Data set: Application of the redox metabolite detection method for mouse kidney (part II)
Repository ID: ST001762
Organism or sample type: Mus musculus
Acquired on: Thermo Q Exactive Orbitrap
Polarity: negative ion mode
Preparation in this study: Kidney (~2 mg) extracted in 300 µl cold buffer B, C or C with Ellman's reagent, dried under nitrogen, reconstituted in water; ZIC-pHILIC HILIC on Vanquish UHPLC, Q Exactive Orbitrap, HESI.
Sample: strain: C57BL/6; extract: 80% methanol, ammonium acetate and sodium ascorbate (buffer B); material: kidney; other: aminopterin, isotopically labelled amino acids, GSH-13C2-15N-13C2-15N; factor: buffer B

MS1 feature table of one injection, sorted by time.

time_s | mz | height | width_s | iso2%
184 | 207.139 | 8.0e4 | 43 | -
184 | 303.036 | 8.0e4 | 14 | -
184 | 267.081 | 7.3e4 | 10 | -
184 | 155.071 | 7.1e4 | 34 | -
186 | 418.209 | 8.6e4 | 18 | -
187 | 171.066 | 9.4e4 | 102 | -
187 | 255.160 | 9.1e4 | 27 | -
187 | 243.077 | 7.6e4 | 4 | -
189 | 347.136 | 9.5e4 | 4 | -
189 | 116.035 | 8.4e4 | 21 | -
189 | 126.039 | 7.9e4 | 15 | -
189 | 762.553 | 7.4e4 | 24 | -
189 | 186.114 | 7.4e4 | 15 | -
189 | 152.535 | 7.0e4 | 44 | -
190 | 259.046 | 4.4e5 | 18 | -
190 | 115.076 | 6.5e5 | 225 | -
190 | 158.010 | 4.3e5 | 16 | -
190 | 188.072 | 1.3e5 | 18 | -
190 | 127.015 | 9.3e4 | 15 | -
190 | 197.987 | 9.2e4 | 68 | -
190 | 163.025 | 8.8e4 | 33 | -
190 | 217.024 | 7.5e4 | 13 | -
190 | 236.005 | 7.1e4 | 13 | -
190 | 228.015 | 7.1e4 | 9 | -
192 | 189.113 | 3.7e5 | 22 | -
192 | 304.079 | 2.6e5 | 14 | -
192 | 299.041 | 9.3e4 | 7 | -
192 | 382.551 | 8.3e4 | 19 | -
192 | 323.146 | 7.5e4 | 9 | -
193 | 327.072 | 2.3e5 | 14 | -
193 | 130.999 | 1.8e5 | 15 | -
193 | 118.059 | 1.5e5 | 15 | -
193 | 241.083 | 1.5e5 | 14 | -
193 | 283.057 | 1.1e5 | 15 | -
193 | 432.182 | 1.0e5 | 34 | -
193 | 253.145 | 9.1e4 | 21 | -
193 | 232.925 | 8.7e4 | 10 | -
193 | 94.984 | 7.0e4 | 10 | -
194 | 260.150 | 4.2e5 | 16 | -
195 | 111.009 | 6.1e5 | 16 | -
195 | 199.997 | 5.8e5 | 18 | -
195 | 99.009 | 5.0e5 | 18 | -
195 | 131.035 | 3.4e5 | 16 | -
195 | 169.062 | 2.2e5 | 16 | -
195 | 174.023 | 1.7e5 | 21 | -
195 | 308.099 | 1.1e5 | 13 | -
195 | 204.981 | 9.3e4 | 12 | -
195 | 279.135 | 8.1e4 | 30 | -
195 | 767.547 | 7.9e4 | 30 | -
195 | 182.010 | 7.1e4 | 22 | -
195 | 157.051 | 7.1e4 | 33 | -
196 | 188.002 | 3.3e5 | 13 | -
196 | 174.077 | 3.0e5 | 16 | -
196 | 201.124 | 2.2e5 | 28 | -
196 | 186.017 | 1.7e5 | 16 | -
196 | 148.044 | 7.0e4 | 16 | -
198 | 412.081 | 1.6e5 | 21 | -
198 | 200.498 | 1.2e5 | 16 | -
198 | 74.025 | 1.2e5 | 25 | -
198 | 317.052 | 7.8e4 | 17 | -
199 | 191.020 | 4.5e5 | 18 | -
199 | 220.028 | 1.5e5 | 15 | -
199 | 239.997 | 1.1e5 | 10 | -
199 | 233.013 | 9.7e4 | 21 | -
199 | 261.025 | 8.9e4 | 15 | -
199 | 396.086 | 7.3e4 | 17 | -
200 | 124.991 | 3.5e5 | 12 | -
200 | 186.077 | 3.0e5 | 18 | -
200 | 321.156 | 2.7e5 | 22 | -
200 | 231.135 | 2.0e5 | 25 | -
200 | 313.056 | 2.0e5 | 11 | -
200 | 119.035 | 1.9e5 | 18 | -
200 | 373.042 | 1.2e5 | 12 | -
200 | 258.921 | 9.4e4 | 10 | -
200 | 213.012 | 8.6e4 | 13 | -
200 | 406.199 | 7.8e4 | 20 | -
200 | 88.988 | 7.5e4 | 24 | -
202 | 284.125 | 7.9e4 | 30 | -
202 | 266.015 | 7.1e4 | 9 | -
202 | 522.219 | 7.0e4 | 20 | -
203 | 248.079 | 4.7e5 | 13 | -
203 | 405.197 | 3.8e5 | 20 | -
203 | 87.045 | 7.0e5 | 10 | -
203 | 231.077 | 5.3e5 | 15 | -
203 | 138.056 | 3.1e5 | 9 | -
203 | 251.104 | 1.1e5 | 14 | -
205 | 261.088 | 1.0e5 | 15 | -
205 | 135.051 | 8.3e4 | 15 | -
205 | 119.050 | 7.2e4 | 18 | -
206 | 212.020 | 5.0e5 | 16 | -
206 | 179.994 | 8.0e4 | 9 | -
206 | 161.072 | 7.1e4 | 16 | -
206 | 137.024 | 7.0e4 | 7 | -
208 | 168.030 | 4.5e5 | 16 | -
208 | 138.056 | 3.5e5 | 10 | -
208 | 225.150 | 3.0e5 | 23 | -
208 | 193.035 | 3.0e5 | 19 | -
208 | 159.103 | 2.6e5 | 24 | -
208 | 184.998 | 1.6e5 | 12 | -
208 | 232.925 | 1.0e5 | 4 | -
208 | 271.046 | 9.6e4 | 11 | -
208 | 447.085 | 9.4e4 | 12 | -
208 | 316.068 | 8.3e4 | 13 | -
209 | 113.036 | 5.2e5 | 13 | -
209 | 71.014 | 2.9e5 | 19 | -
209 | 240.034 | 9.8e4 | 15 | -
211 | 137.036 | 4.2e5 | 16 | -
211 | 193.062 | 1.7e5 | 16 | -
211 | 250.057 | 1.5e5 | 21 | -
211 | 72.993 | 1.1e5 | 25 | -
211 | 180.034 | 1.1e5 | 16 | -
211 | 125.900 | 8.7e4 | 12 | -
212 | 135.030 | 4.9e5 | 19 | -
212 | 161.082 | 4.0e5 | 18 | -
212 | 184.999 | 3.8e5 | 12 | -
212 | 145.014 | 1.7e5 | 95 | -
212 | 389.037 | 9.1e4 | 10 | -
212 | 163.062 | 9.1e4 | 36 | -
212 | 145.026 | 8.4e4 | 13 | -
214 | 372.215 | 9.8e4 | 17 | -
214 | 192.034 | 2.3e5 | 22 | -
214 | 138.942 | 1.7e5 | 124 | -
214 | 86.000 | 1.7e5 | 150 | -
214 | 194.046 | 1.0e5 | 13 | -
214 | 96.985 | 9.5e4 | 43 | -
214 | 239.017 | 8.5e4 | 10 | -
214 | 230.067 | 8.0e4 | 4 | -
215 | 182.046 | 9.3e4 | 10 | -
215 | 227.129 | 7.8e4 | 4 | -
216 | 335.135 | 6.9e5 | 28 | -
217 | 185.000 | 6.4e5 | 15 | -
217 | 283.082 | 1.7e5 | 18 | -
217 | 129.031 | 1.3e5 | 15 | -
217 | 158.119 | 1.0e5 | 21 | -
217 | 158.028 | 9.2e4 | 16 | -
217 | 110.025 | 7.8e4 | 7 | -
217 | 177.023 | 7.6e4 | 9 | -
217 | 127.040 | 7.5e4 | 21 | -
217 | 154.015 | 7.3e4 | 19 | -
217 | 233.095 | 7.3e4 | 4 | -
218 | 411.124 | 2.6e5 | 23 | -
218 | 123.056 | 1.6e5 | 22 | -
218 | 263.107 | 1.5e5 | 26 | -
218 | 213.186 | 9.6e4 | 83 | -
218 | 149.995 | 9.5e4 | 12 | -
218 | 133.992 | 8.9e4 | 15 | -
218 | 244.906 | 7.6e4 | 38 | -
219 | 371.026 | 4.1e5 | 16 | -
220 | 76.970 | 6.9e5 | 39 | -
220 | 145.051 | 5.4e5 | 16 | -
220 | 153.067 | 3.3e5 | 18 | -
220 | 229.119 | 2.4e5 | 14 | -
220 | 147.066 | 2.0e5 | 19 | -
220 | 191.083 | 1.4e5 | 18 | -
220 | 153.986 | 1.1e5 | 9 | -
220 | 224.083 | 1.0e5 | 7 | -
220 | 279.996 | 9.3e4 | 14 | -
220 | 238.021 | 8.9e4 | 24 | -
220 | 173.082 | 8.3e4 | 41 | -
220 | 363.130 | 7.0e4 | 4 | -
221 | 220.065 | 4.3e5 | 22 | -
221 | 363.573 | 3.7e5 | 28 | -
221 | 393.008 | 3.2e5 | 13 | -
221 | 75.009 | 2.8e5 | 7 | -
221 | 304.097 | 1.9e5 | 20 | -
221 | 188.939 | 1.5e5 | 62 | -
221 | 336.138 | 1.4e5 | 4 | -
221 | 96.993 | 1.3e5 | 12 | -
221 | 252.088 | 9.3e4 | 3 | -
221 | 222.044 | 8.1e4 | 4 | -
221 | 220.936 | 7.4e4 | 5 | -
221 | 344.538 | 7.2e4 | 4 | -
223 | 185.016 | 4.7e5 | 21 | -
223 | 185.021 | 3.3e5 | 12 | -
223 | 204.913 | 1.9e5 | 52 | -
223 | 125.996 | 1.3e5 | 21 | -
223 | 200.174 | 1.0e5 | 13 | -
223 | 182.989 | 8.7e4 | 24 | -
223 | 135.056 | 8.2e4 | 33 | -
223 | 372.030 | 8.0e4 | 12 | -
223 | 182.964 | 7.4e4 | 30 | -
223 | 221.182 | 7.3e4 | 4 | -
224 | 204.067 | 3.3e5 | 18 | -
224 | 269.987 | 2.0e5 | 20 | -
224 | 382.551 | 9.4e4 | 9 | -
224 | 412.128 | 8.2e4 | 13 | -
224 | 273.942 | 7.3e4 | 18 | -
226 | 185.001 | 6.1e5 | 9 | -
226 | 255.089 | 3.0e5 | 18 | -
226 | 167.046 | 1.7e5 | 18 | -
226 | 728.156 | 1.5e5 | 31 | -
226 | 172.062 | 1.4e5 | 31 | -
226 | 295.130 | 1.3e5 | 22 | -
226 | 213.998 | 1.2e5 | 13 | -
226 | 342.567 | 1.2e5 | 6 | -
226 | 141.092 | 8.5e4 | 16 | -
226 | 228.932 | 8.4e4 | 8 | -
226 | 173.118 | 8.3e4 | 7 | -
226 | 230.103 | 8.1e4 | 12 | -
227 | 115.040 | 4.2e5 | 30 | -
227 | 162.023 | 3.2e5 | 21 | -
227 | 144.976 | 2.3e5 | 172 | -
227 | 187.098 | 1.2e5 | 28 | -
227 | 385.094 | 8.4e4 | 28 | -
229 | 144.030 | 2.1e5 | 22 | -
229 | 72.970 | 1.5e5 | 161 | -
229 | 138.020 | 1.1e5 | 83 | -
229 | 133.087 | 9.7e4 | 31 | -
229 | 843.565 | 8.9e4 | 19 | -
229 | 155.108 | 8.7e4 | 19 | -
229 | 761.551 | 8.6e4 | 16 | -
229 | 272.125 | 8.2e4 | 15 | -
229 | 125.900 | 7.2e4 | 12 | -
230 | 127.004 | 4.3e5 | 19 | -
230 | 274.093 | 1.1e5 | 18 | -
230 | 230.140 | 8.1e4 | 9 | -
230 | 290.063 | 7.7e4 | 8 | -
230 | 114.020 | 7.1e4 | 16 | -
231 | 220.046 | 3.6e5 | 19 | -
232 | 271.155 | 1.6e5 | 25 | -
232 | 197.118 | 7.5e4 | 19 | -
233 | 143.035 | 1.2e5 | 21 | -
233 | 273.025 | 1.0e5 | 15 | -
233 | 100.040 | 9.8e4 | 22 | -
233 | 98.001 | 7.6e4 | 15 | -
235 | 259.130 | 1.5e5 | 21 | -
235 | 821.578 | 8.8e4 | 22 | -
235 | 331.031 | 8.2e4 | 16 | -
236 | 156.030 | 6.0e5 | 24 | -
236 | 104.043 | 1.6e5 | 18 | -
238 | 220.029 | 2.0e5 | 14 | -
238 | 160.025 | 1.8e5 | 22 | -
238 | 156.050 | 1.5e5 | 7 | -
238 | 116.035 | 8.6e4 | 24 | -
238 | 200.174 | 8.6e4 | 18 | -
239 | 151.013 | 1.6e5 | 18 | -
239 | 105.008 | 1.2e5 | 16 | -
239 | 198.954 | 1.2e5 | 74 | -
239 | 340.204 | 7.6e4 | 9 | -
239 | 163.113 | 7.6e4 | 21 | -
239 | 113.061 | 7.6e4 | 18 | -
239 | 241.145 | 7.2e4 | 4 | -
239 | 186.041 | 7.0e4 | 12 | -
241 | 166.054 | 6.0e5 | 346 | -
241 | 146.908 | 4.9e5 | 18 | -
241 | 135.945 | 4.2e5 | 331 | -
241 | 148.907 | 1.9e5 | 15 | -
241 | 159.030 | 1.6e5 | 33 | -
241 | 232.925 | 1.5e5 | 3 | -
241 | 325.108 | 1.1e5 | 20 | -
241 | 232.119 | 9.8e4 | 9 | -
241 | 248.972 | 8.1e4 | 7 | -
241 | 242.221 | 7.5e4 | 14 | -
241 | 179.989 | 7.4e4 | 15 | -
241 | 370.101 | 7.1e4 | 12 | -
242 | 76.970 | 6.4e5 | 4 | -
242 | 133.014 | 3.4e5 | 7 | -
242 | 363.000 | 1.4e5 | 18 | -
242 | 192.038 | 1.1e5 | 22 | -
242 | 74.025 | 8.4e4 | 25 | -
242 | 288.990 | 7.3e4 | 15 | -
242 | 197.155 | 7.1e4 | 6 | -
242 | 245.030 | 7.0e4 | 16 | -
243 | 130.999 | 2.8e5 | 19 | -
243 | 131.071 | 2.2e5 | 31 | -
243 | 137.941 | 1.9e5 | 101 | -
243 | 273.016 | 1.6e5 | 20 | -
243 | 175.098 | 1.1e5 | 22 | -
243 | 112.017 | 1.0e5 | 18 | -
243 | 213.186 | 9.0e4 | 56 | -
243 | 232.046 | 8.0e4 | 16 | -
243 | 178.880 | 7.8e4 | 7 | -
243 | 226.990 | 7.4e4 | 15 | -
245 | 217.119 | 4.1e5 | 37 | -
245 | 187.109 | 4.1e5 | 31 | -
245 | 258.146 | 2.6e5 | 32 | -
245 | 111.056 | 2.5e5 | 24 | -
245 | 252.030 | 1.5e5 | 16 | -
245 | 159.066 | 1.5e5 | 24 | -
245 | 142.998 | 1.4e5 | 10 | -
245 | 274.011 | 1.4e5 | 17 | -
245 | 401.058 | 1.3e5 | 9 | -
245 | 116.929 | 1.2e5 | 68 | -
245 | 267.093 | 8.7e4 | 16 | -
245 | 145.123 | 8.4e4 | 12 | -
245 | 244.985 | 7.6e4 | 3 | -
245 | 227.072 | 7.1e4 | 7 | -
246 | 211.016 | 5.5e5 | 22 | -
246 | 143.046 | 5.3e5 | 21 | -
246 | 379.076 | 4.0e5 | 14 | -
246 | 219.015 | 1.1e5 | 24 | -
246 | 301.093 | 1.1e5 | 12 | -
246 | 160.062 | 1.0e5 | 19 | -
246 | 422.094 | 9.5e4 | 31 | -
248 | 456.131 | 5.8e5 | 13 | -
248 | 115.004 | 2.8e5 | 27 | -
248 | 232.998 | 1.3e5 | 23 | -
248 | 190.032 | 1.2e5 | 13 | -
248 | 240.018 | 9.5e4 | 13 | -
248 | 149.995 | 8.9e4 | 58 | -
248 | 246.008 | 8.2e4 | 25 | -
248 | 278.099 | 7.1e4 | 11 | -
249 | 177.092 | 2.8e5 | 374 | -
249 | 288.072 | 2.7e5 | 19 | -
249 | 399.110 | 2.2e5 | 15 | -
249 | 135.044 | 2.1e5 | 22 | -
249 | 328.064 | 1.0e5 | 15 | -
249 | 191.038 | 9.6e4 | 21 | -
249 | 169.087 | 9.1e4 | 27 | -
249 | 349.187 | 8.4e4 | 5 | -
249 | 304.046 | 8.3e4 | 6 | -
249 | 179.989 | 7.3e4 | 46 | -
251 | 329.085 | 5.0e5 | 22 | -
251 | 234.008 | 4.3e5 | 19 | 18
251 | 271.130 | 9.5e4 | 20 | -
251 | 430.092 | 8.4e4 | 19 | -
251 | 243.098 | 7.8e4 | 16 | -
251 | 161.046 | 7.4e4 | 12 | -
251 | 448.041 | 7.0e4 | 9 | -
252 | 202.072 | 2.7e5 | 24 | -
252 | 408.145 | 2.3e5 | 13 | -
252 | 93.035 | 1.9e5 | 102 | -
252 | 74.001 | 1.6e5 | 18 | -
252 | 179.056 | 1.4e5 | 56 | -
252 | 132.929 | 1.3e5 | 49 | -
252 | 350.072 | 1.2e5 | 19 | -
252 | 219.044 | 7.5e4 | 13 | -
253 | 338.088 | 1.7e5 | 19 | -
254 | 187.061 | 8.3e4 | 45 | -
254 | 160.007 | 7.8e4 | 22 | -
254 | 119.050 | 7.6e4 | 42 | -
255 | 126.020 | 1.5e5 | 24 | -
255 | 113.061 | 9.7e4 | 33 | -
255 | 182.010 | 8.1e4 | 12 | -
257 | 281.099 | 3.9e5 | 20 | -
257 | 110.976 | 2.3e5 | 19 | -
257 | 158.046 | 2.2e5 | 25 | -
257 | 227.129 | 1.6e5 | 27 | -
257 | 189.004 | 1.2e5 | 18 | -
257 | 440.142 | 8.4e4 | 15 | -
257 | 195.033 | 8.1e4 | 16 | -
257 | 227.072 | 7.6e4 | 6 | -
258 | 133.015 | 5.3e5 | 16 | -
258 | 255.099 | 3.9e5 | 18 | -
258 | 114.936 | 2.2e5 | 132 | -
258 | 149.046 | 1.6e5 | 19 | -
258 | 322.077 | 9.6e4 | 15 | -
258 | 125.900 | 8.5e4 | 10 | -
258 | 238.021 | 7.8e4 | 13 | -
260 | 207.087 | 4.1e5 | 19 | -
260 | 240.085 | 1.4e5 | 16 | -
261 | 96.977 | 3.9e5 | 67 | -
261 | 88.988 | 9.8e4 | 61 | -
263 | 172.025 | 3.7e5 | 46 | -
263 | 120.996 | 7.2e4 | 21 | -
264 | 174.023 | 2.5e5 | 53 | -
264 | 133.051 | 1.9e5 | 22 | -
264 | 224.057 | 1.0e5 | 12 | -
264 | 144.030 | 7.8e4 | 30 | -
265 | 250.057 | 2.1e5 | 21 | -
266 | 174.077 | 3.1e5 | 61 | -
266 | 275.034 | 1.4e5 | 24 | -
266 | 188.057 | 1.2e5 | 25 | -
266 | 221.067 | 8.1e4 | 15 | -
266 | 218.031 | 7.2e4 | 22 | -
266 | 88.040 | 7.1e4 | 46 | -
267 | 96.977 | 3.4e5 | 6 | -
267 | 137.036 | 2.0e5 | 24 | -
267 | 258.921 | 9.1e4 | 37 | -
267 | 125.900 | 8.6e4 | 15 | -
267 | 169.062 | 7.5e4 | 25 | -
269 | 358.199 | 1.2e5 | 24 | -
269 | 244.130 | 1.0e5 | 19 | -
270 | 172.958 | 3.8e5 | 85 | -
270 | 142.015 | 1.4e5 | 22 | -
270 | 204.051 | 1.2e5 | 22 | -
270 | 232.925 | 8.1e4 | 3 | -
272 | 214.036 | 2.5e5 | 22 | -
272 | 201.088 | 1.4e5 | 24 | -
272 | 197.043 | 1.1e5 | 16 | -
272 | 228.932 | 8.7e4 | 18 | -
273 | 293.078 | 8.7e4 | 16 | -
273 | 147.066 | 4.7e5 | 21 | -
273 | 146.054 | 2.7e5 | 19 | -
273 | 148.007 | 1.2e5 | 22 | -
273 | 185.155 | 1.0e5 | 70 | -
273 | 446.161 | 7.9e4 | 21 | -
275 | 96.977 | 3.3e5 | 10 | -
275 | 180.016 | 1.2e5 | 19 | -
275 | 146.028 | 7.9e4 | 27 | -
275 | 131.035 | 7.4e4 | 37 | -
276 | 190.018 | 4.5e5 | 24 | -
276 | 215.067 | 4.0e5 | 22 | -
276 | 410.150 | 3.3e5 | 24 | -
276 | 126.056 | 2.3e5 | 25 | -
276 | 140.978 | 1.5e5 | 36 | -
276 | 249.098 | 8.9e4 | 22 | -
276 | 324.051 | 7.2e4 | 4 | -
278 | 173.009 | 3.9e5 | 25 | -
278 | 122.968 | 3.0e5 | 142 | -
